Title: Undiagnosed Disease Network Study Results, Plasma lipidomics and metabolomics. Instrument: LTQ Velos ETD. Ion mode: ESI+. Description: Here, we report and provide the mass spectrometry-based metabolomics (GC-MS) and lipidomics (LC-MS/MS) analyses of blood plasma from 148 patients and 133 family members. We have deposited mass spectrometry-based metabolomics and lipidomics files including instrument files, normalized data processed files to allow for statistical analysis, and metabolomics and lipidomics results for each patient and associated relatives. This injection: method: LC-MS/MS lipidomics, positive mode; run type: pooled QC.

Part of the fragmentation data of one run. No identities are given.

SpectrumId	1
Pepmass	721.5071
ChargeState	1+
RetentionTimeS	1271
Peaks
125.000 : 0.03
184.073 : 1.00
185.077 : 0.27
186.078 : 0.13
319.195 : 0.06
506.358 : 0.03

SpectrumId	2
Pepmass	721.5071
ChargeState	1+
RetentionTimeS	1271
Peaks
183.961 : 1.00
184.975 : 0.26
185.971 : 0.11
187.060 : 0.03
270.800 : 0.01
295.041 : 0.02
309.362 : 0.01
411.314 : 0.01
419.163 : 0.01
420.260 : 0.01
424.435 : 0.01
479.326 : 0.05
480.270 : 0.09
482.286 : 0.01
502.261 : 0.03
506.273 : 0.24
507.446 : 0.08
575.557 : 0.01
579.090 : 0.02
580.491 : 0.04
596.476 : 0.03
597.482 : 0.10
639.537 : 0.02
645.352 : 0.01
655.558 : 0.03
656.338 : 0.01
663.610 : 0.06
668.818 : 0.02
685.546 : 0.02
688.571 : 0.02
702.643 : 0.04
703.453 : 0.10
704.604 : 0.02
708.525 : 0.01

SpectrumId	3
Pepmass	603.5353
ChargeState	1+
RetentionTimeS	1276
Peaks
132.966 : 0.09
135.098 : 0.10
137.031 : 0.08
147.059 : 0.08
149.039 : 0.14
151.183 : 0.07
157.048 : 0.04
161.103 : 0.10
163.077 : 0.14
165.040 : 0.05
171.067 : 0.04
175.190 : 0.13
177.132 : 0.10
179.087 : 0.04
185.125 : 0.04
189.124 : 0.09
193.153 : 0.04
199.151 : 0.04
221.181 : 0.04
235.230 : 0.05
245.203 : 0.20
249.233 : 0.18
263.242 : 0.85
265.239 : 0.06
267.226 : 0.44
283.175 : 0.04
301.275 : 0.08
319.261 : 1.00
325.269 : 0.04
335.330 : 0.04
341.361 : 0.05
389.469 : 0.04
529.564 : 0.29
547.485 : 0.13
585.609 : 0.11
603.542 : 0.73

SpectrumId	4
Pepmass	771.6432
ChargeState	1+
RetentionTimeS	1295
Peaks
183.995 : 1.00
184.933 : 0.04
504.316 : 0.02
629.559 : 0.11
630.505 : 0.69
710.443 : 0.02
711.474 : 0.11
712.546 : 0.03
753.512 : 0.11

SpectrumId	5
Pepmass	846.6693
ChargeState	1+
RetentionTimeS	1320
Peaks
183.986 : 0.22
490.244 : 0.01
492.324 : 0.01
504.288 : 0.01
506.305 : 0.01
526.415 : 0.02
528.281 : 0.02
663.551 : 0.02
684.734 : 0.02
703.946 : 0.02
704.652 : 0.02
705.616 : 0.02
786.524 : 0.07
787.494 : 0.26
788.562 : 1.00
810.639 : 0.01
813.909 : 0.02
814.582 : 0.04
816.620 : 0.04
828.091 : 0.03
828.815 : 0.01
829.793 : 0.01

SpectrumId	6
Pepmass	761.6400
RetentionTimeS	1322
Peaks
184.046 : 1.00
185.029 : 0.26
186.023 : 0.08
742.606 : 0.02
743.598 : 0.15

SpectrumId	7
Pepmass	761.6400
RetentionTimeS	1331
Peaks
184.019 : 1.00
185.054 : 0.23
186.042 : 0.07
637.632 : 0.01
742.828 : 0.04
743.749 : 0.14
761.636 : 0.16

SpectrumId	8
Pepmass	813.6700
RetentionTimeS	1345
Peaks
183.972 : 1.00
185.002 : 0.23
186.078 : 0.04
752.599 : 0.01
753.517 : 0.04
754.494 : 0.02
755.522 : 0.01
782.943 : 0.01
794.562 : 0.09
795.625 : 0.15

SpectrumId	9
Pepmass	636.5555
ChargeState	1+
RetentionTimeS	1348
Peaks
337.206 : 0.28
339.247 : 0.37
601.435 : 1.00
602.104 : 0.01
618.636 : 0.06
619.470 : 0.94

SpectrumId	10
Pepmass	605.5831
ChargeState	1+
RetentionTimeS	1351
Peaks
265.241 : 0.01
299.219 : 0.77
300.270 : 0.03
345.317 : 0.03
346.300 : 0.73
568.591 : 0.01
569.685 : 0.09
570.503 : 1.00
586.530 : 0.05
588.434 : 0.92

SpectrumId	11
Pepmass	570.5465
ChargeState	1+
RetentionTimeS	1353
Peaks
121.001 : 0.04
123.025 : 0.05
125.049 : 0.03
135.017 : 0.12
136.165 : 0.01
137.034 : 0.05
144.138 : 0.01
149.070 : 0.05
151.162 : 0.04
153.145 : 0.02
163.104 : 0.04
165.153 : 0.02
172.175 : 0.04
186.210 : 0.02
209.132 : 0.01
225.187 : 0.49
243.218 : 0.01
253.315 : 0.04
254.283 : 0.30
271.298 : 0.12
272.288 : 1.00
273.241 : 0.02
281.350 : 0.01
283.331 : 0.03
297.291 : 0.02
299.275 : 0.41
300.344 : 0.02
310.368 : 0.03
327.288 : 0.03
328.328 : 0.20
371.299 : 0.02
496.486 : 0.09
514.522 : 0.03
552.521 : 0.02
553.443 : 0.02
570.541 : 0.51

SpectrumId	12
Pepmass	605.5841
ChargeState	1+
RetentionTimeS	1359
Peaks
264.312 : 0.03
265.314 : 0.02
282.349 : 0.01
299.227 : 0.82
300.210 : 0.06
345.292 : 0.04
346.312 : 0.75
545.502 : 0.02
569.404 : 0.08
570.516 : 1.00
586.596 : 0.05
587.608 : 0.11
588.513 : 0.96

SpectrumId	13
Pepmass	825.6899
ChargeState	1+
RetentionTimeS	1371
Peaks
183.988 : 1.00
184.972 : 0.03
510.843 : 0.02
517.970 : 0.01
616.559 : 0.02
617.564 : 0.01
630.559 : 0.01
642.558 : 0.02
683.182 : 0.01
684.092 : 0.01
764.595 : 0.02
765.567 : 0.13
766.532 : 0.19
795.349 : 0.09
796.229 : 0.12
807.582 : 0.19

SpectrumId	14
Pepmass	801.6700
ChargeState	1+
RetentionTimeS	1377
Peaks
183.994 : 1.00
185.047 : 0.18
186.075 : 0.03
782.598 : 0.15
783.657 : 0.11

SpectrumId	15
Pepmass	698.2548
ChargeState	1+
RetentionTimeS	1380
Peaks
147.066 : 0.23
149.045 : 0.34
167.056 : 0.03
207.033 : 0.31
209.012 : 0.04
221.085 : 1.00
225.043 : 0.44
239.095 : 0.20
267.000 : 0.01
281.051 : 0.44
285.009 : 0.01
295.103 : 0.32
299.062 : 0.19
313.114 : 0.02
341.017 : 0.02
355.070 : 0.09
359.029 : 0.01
369.122 : 0.14
415.036 : 0.01

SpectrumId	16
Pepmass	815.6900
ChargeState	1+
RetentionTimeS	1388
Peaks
184.014 : 1.00
185.027 : 0.25
186.103 : 0.08
785.271 : 0.01
796.739 : 0.04
797.647 : 0.25
815.688 : 0.05

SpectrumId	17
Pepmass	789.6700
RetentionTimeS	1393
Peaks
183.983 : 1.00
184.963 : 0.19
185.979 : 0.03
770.575 : 0.16
771.607 : 0.09

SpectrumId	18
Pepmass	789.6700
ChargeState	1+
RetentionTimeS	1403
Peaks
183.976 : 1.00
184.961 : 0.21
185.967 : 0.04
770.656 : 0.13
771.560 : 0.12

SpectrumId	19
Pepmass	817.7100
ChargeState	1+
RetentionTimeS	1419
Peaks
183.994 : 1.00
185.013 : 0.24
186.098 : 0.09
757.430 : 0.04
758.663 : 0.02
787.394 : 0.01
788.791 : 0.01
798.633 : 0.04
799.642 : 0.16
800.588 : 0.04

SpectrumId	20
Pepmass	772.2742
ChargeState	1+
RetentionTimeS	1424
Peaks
147.066 : 0.21
149.045 : 0.32
167.056 : 0.02
184.074 : 0.20
207.033 : 0.30
209.012 : 0.04
221.085 : 1.00
225.043 : 0.38
239.095 : 0.20
266.999 : 0.02
281.051 : 0.41
285.010 : 0.01
295.103 : 0.24
299.062 : 0.17
313.114 : 0.02
341.019 : 0.02
355.071 : 0.10
369.122 : 0.09
613.613 : 0.03
631.624 : 0.01

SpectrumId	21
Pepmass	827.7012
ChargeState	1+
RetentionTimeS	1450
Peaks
183.968 : 1.00
184.808 : 0.02
511.889 : 0.01
575.301 : 0.04
618.638 : 0.02
632.535 : 0.02
766.740 : 0.02
767.533 : 0.11
768.522 : 0.15
769.530 : 0.02
797.466 : 0.07
798.268 : 0.19
808.928 : 0.01
809.726 : 0.25
810.577 : 0.01

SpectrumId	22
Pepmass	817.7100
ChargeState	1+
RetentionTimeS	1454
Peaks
184.019 : 1.00
185.023 : 0.27
186.025 : 0.08
671.642 : 0.02
693.671 : 0.05
757.581 : 0.01
798.810 : 0.04
799.668 : 0.26
800.700 : 0.02

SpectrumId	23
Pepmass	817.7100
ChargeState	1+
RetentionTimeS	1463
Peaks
183.979 : 1.00
184.985 : 0.24
186.070 : 0.07
798.768 : 0.02
799.620 : 0.25
800.654 : 0.01

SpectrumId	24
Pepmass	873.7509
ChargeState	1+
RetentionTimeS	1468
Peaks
104.107 : 0.03
113.849 : 0.02
125.000 : 0.04
136.934 : 0.02
146.981 : 0.02
184.073 : 1.00
185.077 : 0.20
186.078 : 0.11
204.774 : 0.02
230.150 : 0.02
232.215 : 0.03
284.784 : 0.02
352.357 : 0.03
446.049 : 0.02
516.383 : 0.02
556.342 : 0.09
615.399 : 0.03
734.526 : 0.02
814.585 : 0.06
865.410 : 0.03

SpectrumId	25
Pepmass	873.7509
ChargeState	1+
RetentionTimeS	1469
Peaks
183.897 : 0.16
309.273 : 0.06
543.333 : 0.05
589.475 : 0.05
595.198 : 0.05
599.432 : 0.18
600.503 : 0.07
615.356 : 0.16
635.552 : 0.07
690.187 : 0.09
783.580 : 0.06
785.774 : 0.13
786.759 : 0.12
795.744 : 0.06
797.663 : 0.09
799.666 : 0.06
810.899 : 0.05
813.086 : 0.09
813.732 : 0.23
814.589 : 0.33
815.647 : 0.35
816.707 : 0.07
823.648 : 0.06
828.684 : 0.05
829.860 : 0.08
831.543 : 0.05
837.764 : 0.25
838.655 : 0.08
840.892 : 0.06
843.855 : 0.12
844.669 : 0.05
854.714 : 0.30
855.733 : 1.00
856.665 : 0.43
864.768 : 0.17
865.699 : 0.08

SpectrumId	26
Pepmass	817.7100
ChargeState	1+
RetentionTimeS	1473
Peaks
184.014 : 1.00
184.987 : 0.25
186.083 : 0.08
757.554 : 0.01
799.607 : 0.32
800.628 : 0.01

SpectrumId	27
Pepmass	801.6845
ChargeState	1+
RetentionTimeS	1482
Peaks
183.995 : 1.00
184.887 : 0.02
548.339 : 0.02
549.382 : 0.02
660.786 : 0.02
740.908 : 0.01
741.630 : 0.03
742.589 : 0.01
769.898 : 0.01
782.923 : 0.06
783.660 : 0.28
784.750 : 0.02
801.675 : 0.16

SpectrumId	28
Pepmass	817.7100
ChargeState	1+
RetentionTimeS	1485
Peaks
183.931 : 1.00
184.938 : 0.15
185.927 : 0.05
757.485 : 0.02
799.513 : 0.24
800.471 : 0.02

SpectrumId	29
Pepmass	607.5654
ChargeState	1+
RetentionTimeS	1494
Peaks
137.044 : 0.10
139.162 : 0.02
151.059 : 0.07
153.051 : 0.03
165.076 : 0.03
179.107 : 0.05
193.098 : 0.04
207.112 : 0.01
249.189 : 0.18
267.216 : 0.77
285.250 : 0.02
323.278 : 0.04
325.305 : 0.05
341.332 : 0.02
495.274 : 0.02
547.494 : 0.01
551.352 : 0.13
588.540 : 0.03
589.570 : 0.04
590.445 : 0.02
607.571 : 1.00

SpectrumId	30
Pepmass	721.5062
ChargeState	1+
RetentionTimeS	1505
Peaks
184.055 : 0.03
325.199 : 0.04
397.223 : 0.15
454.312 : 0.04
455.335 : 0.05
509.345 : 0.04
537.348 : 0.03
580.418 : 0.04
588.547 : 0.04
591.173 : 0.08
593.294 : 0.05
594.435 : 0.04
595.302 : 0.04
597.430 : 0.13
607.437 : 0.05
611.291 : 0.04
629.639 : 0.04
632.357 : 0.04
633.476 : 0.07
645.277 : 0.04
647.276 : 0.04
659.642 : 0.04
660.671 : 0.11
661.438 : 0.14
662.470 : 0.11
663.508 : 0.11
665.227 : 0.06
684.549 : 0.03
685.513 : 0.11
686.537 : 0.09
687.310 : 0.03
691.050 : 0.03
692.238 : 0.04
702.580 : 0.49
703.541 : 1.00
704.450 : 0.31

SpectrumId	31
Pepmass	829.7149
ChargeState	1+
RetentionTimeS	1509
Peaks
183.953 : 1.00
184.816 : 0.01
573.417 : 0.03
575.375 : 0.01
576.340 : 0.01
577.451 : 0.02
699.440 : 0.01
741.599 : 0.01
755.737 : 0.02
769.631 : 0.03
770.535 : 0.02
771.722 : 0.01
810.735 : 0.03
811.716 : 0.32
812.698 : 0.02

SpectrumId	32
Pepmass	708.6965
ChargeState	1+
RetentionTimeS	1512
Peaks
293.211 : 0.05
409.325 : 0.08
411.320 : 0.11
427.428 : 0.07
435.468 : 0.04
437.307 : 0.03
521.477 : 0.06
523.404 : 0.07
549.532 : 0.04
559.217 : 0.06
561.563 : 0.03
580.538 : 0.04
591.640 : 0.03
610.537 : 0.04
620.689 : 0.06
621.636 : 0.05
632.531 : 1.00
633.321 : 0.04
636.424 : 0.03
645.420 : 0.08
648.473 : 0.14
649.785 : 0.18
650.507 : 0.98
652.052 : 0.05
658.678 : 0.04
660.450 : 0.05
663.267 : 0.04
666.627 : 0.04
672.600 : 0.08
673.486 : 0.11
678.682 : 0.09
689.754 : 0.21
690.515 : 0.77
691.537 : 0.57
699.030 : 0.05
700.001 : 0.06

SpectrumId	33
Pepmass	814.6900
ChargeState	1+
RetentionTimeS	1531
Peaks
93.070 : 0.01
95.086 : 0.02
109.101 : 0.02
121.102 : 0.02
125.000 : 0.04
184.074 : 1.00
185.077 : 0.05
430.347 : 0.01
517.426 : 0.03
519.442 : 0.04
530.485 : 0.01
575.697 : 0.01
597.482 : 0.02
796.575 : 0.09
797.577 : 0.07

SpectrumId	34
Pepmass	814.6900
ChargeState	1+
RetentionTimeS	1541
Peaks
93.070 : 0.01
95.085 : 0.03
97.101 : 0.01
109.101 : 0.02
119.085 : 0.01
121.101 : 0.02
123.117 : 0.01
125.000 : 0.03
133.101 : 0.01
135.117 : 0.02
161.132 : 0.01
163.148 : 0.01
184.073 : 1.00
185.077 : 0.04
311.258 : 0.01
339.290 : 0.01
493.426 : 0.03
517.425 : 0.03
519.440 : 0.03
521.456 : 0.03
543.441 : 0.01
571.470 : 0.01
597.489 : 0.01
599.503 : 0.02
796.576 : 0.02
797.579 : 0.01

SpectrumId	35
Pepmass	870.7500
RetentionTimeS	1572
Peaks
570.421 : 0.02
571.430 : 0.07
572.419 : 0.17
573.418 : 0.22
574.404 : 0.18
575.400 : 0.18
576.409 : 0.02
577.391 : 0.01
597.439 : 0.05
598.445 : 0.16
599.428 : 0.18
600.431 : 0.04
601.423 : 0.06
834.722 : 0.01
835.632 : 0.09
851.857 : 0.01
852.903 : 0.22
853.660 : 1.00

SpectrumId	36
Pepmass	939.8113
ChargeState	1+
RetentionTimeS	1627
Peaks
575.555 : 0.03
576.466 : 0.04
589.529 : 0.04
591.502 : 0.08
600.487 : 0.03
611.463 : 0.03
618.638 : 0.03
635.383 : 0.03
638.503 : 0.04
653.374 : 0.04
659.608 : 0.03
678.429 : 0.03
771.444 : 0.02
809.080 : 0.02
825.837 : 0.03
850.778 : 0.05
854.709 : 0.04
862.713 : 0.03
866.815 : 0.03
878.948 : 0.04
879.777 : 0.05
881.729 : 0.02
892.739 : 0.03
893.645 : 0.03
897.974 : 0.04
901.658 : 0.02
902.748 : 0.05
903.954 : 0.09
905.328 : 0.05
907.022 : 0.03
907.818 : 0.03
911.690 : 0.03
920.989 : 0.26
921.771 : 0.62
922.731 : 0.16
939.804 : 1.00

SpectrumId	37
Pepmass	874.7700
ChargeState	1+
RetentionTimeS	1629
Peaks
573.463 : 0.03
574.448 : 0.11
575.455 : 0.20
576.460 : 0.33
577.460 : 0.33
578.434 : 0.06
579.477 : 0.05
599.468 : 0.08
600.449 : 0.28
601.462 : 0.30
602.461 : 0.06
603.461 : 0.07
838.836 : 0.02
839.677 : 0.08
856.682 : 0.13
857.658 : 1.00

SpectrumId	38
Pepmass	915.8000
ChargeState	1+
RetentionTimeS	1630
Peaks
575.503 : 0.13
576.633 : 0.11
585.487 : 0.10
586.699 : 0.16
589.493 : 0.10
599.420 : 0.15
600.475 : 0.09
611.545 : 0.38
612.656 : 0.08
616.602 : 0.09
617.601 : 0.14
619.571 : 0.16
623.561 : 0.08
625.555 : 0.10
633.490 : 0.38
634.676 : 0.12
635.553 : 0.27
645.578 : 0.22
647.555 : 0.34
648.466 : 0.12
659.467 : 0.22
673.556 : 0.11
771.535 : 0.08
827.594 : 0.10
852.907 : 0.08
854.790 : 0.09
855.766 : 0.28
857.702 : 0.10
865.662 : 0.18
869.824 : 0.09
879.948 : 0.13
880.893 : 0.08
883.773 : 0.13
897.005 : 0.46
897.916 : 1.00
898.985 : 0.34

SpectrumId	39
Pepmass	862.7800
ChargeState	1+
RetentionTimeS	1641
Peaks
339.365 : 0.01
547.558 : 0.01
549.508 : 0.01
561.454 : 0.14
562.483 : 0.45
563.484 : 0.69
564.484 : 0.71
565.479 : 0.74
566.580 : 0.02
567.516 : 0.02
573.462 : 0.03
574.475 : 0.09
575.482 : 0.16
576.468 : 0.35
577.493 : 0.41
578.478 : 0.06
579.560 : 0.06
587.481 : 0.12
588.498 : 0.44
589.493 : 0.52
590.500 : 0.11
591.494 : 0.12
592.499 : 0.01
593.504 : 0.01
601.519 : 0.12
602.515 : 0.47
603.500 : 0.54
604.507 : 0.05
605.519 : 0.07
617.577 : 0.02
826.487 : 0.01
827.693 : 0.16
844.022 : 0.02
844.862 : 0.09
845.719 : 1.00
846.432 : 0.01

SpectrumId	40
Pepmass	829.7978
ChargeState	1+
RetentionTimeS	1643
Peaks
90.050 : 0.04
95.085 : 0.07
109.101 : 0.05
125.960 : 0.03
185.781 : 0.03
197.003 : 0.03
225.222 : 0.08
272.294 : 0.06
283.885 : 0.03
291.827 : 0.04
309.976 : 0.03
339.195 : 0.04
427.692 : 0.05
523.473 : 0.47
570.547 : 1.00
572.655 : 0.04
676.514 : 0.04
827.044 : 0.04
